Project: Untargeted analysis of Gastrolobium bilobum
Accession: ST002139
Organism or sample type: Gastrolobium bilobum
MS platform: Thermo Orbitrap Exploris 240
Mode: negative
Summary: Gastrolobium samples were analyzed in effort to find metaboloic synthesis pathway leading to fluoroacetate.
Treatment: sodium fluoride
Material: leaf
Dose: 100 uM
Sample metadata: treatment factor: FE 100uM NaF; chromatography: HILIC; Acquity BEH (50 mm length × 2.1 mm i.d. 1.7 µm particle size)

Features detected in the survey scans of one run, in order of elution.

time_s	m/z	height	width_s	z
126	331.9955	3.8e5	1	-
126	230.0394	2.7e5	1	-
126	359.1071	2.0e5	1	-
126	285.9900	1.7e5	1	-
126	381.1004	1.6e5	1	-
126	289.0400	5.5e4	1	-
126	127.0513	1.5e5	1	-
126	287.1089	9.4e4	1	-
127	275.0966	2.4e5	1	-
127	273.9787	1.3e5	2	-
127	272.0865	1.3e5	1	-
127	105.0193	8.0e4	2	-
127	401.1302	3.1e5	1	-
127	321.0909	2.5e5	1	-
127	189.0129	1.2e5	1	-
127	173.0260	9.8e4	1	-
127	299.0726	9.3e4	1	-
127	343.0838	7.2e4	1	-
127	237.0800	5.2e5	1	-
127	234.0699	4.7e5	1	-
127	192.0231	3.9e5	2	-
127	135.0299	3.1e5	1	-
127	293.9788	2.4e5	1	1
127	172.0227	2.4e5	1	-
127	290.9690	1.6e5	1	-
127	243.0200	1.6e5	1	-
127	421.1669	1.3e5	1	-
127	231.0600	1.2e5	1	-
127	463.1769	1.1e5	1	-
127	418.1205	1.1e5	1	-
127	273.0306	9.0e4	1	-
127	311.0080	8.7e4	1	-
127	240.0100	6.9e4	1	-
127	460.1674	5.8e4	1	-
127	105.0386	5.9e5	1	-
127	106.0420	5.3e5	1	-
127	291.0413	3.0e5	1	-
127	248.9733	1.8e5	1	-
127	116.9285	1.3e5	2	-
127	288.0310	1.3e5	1	-
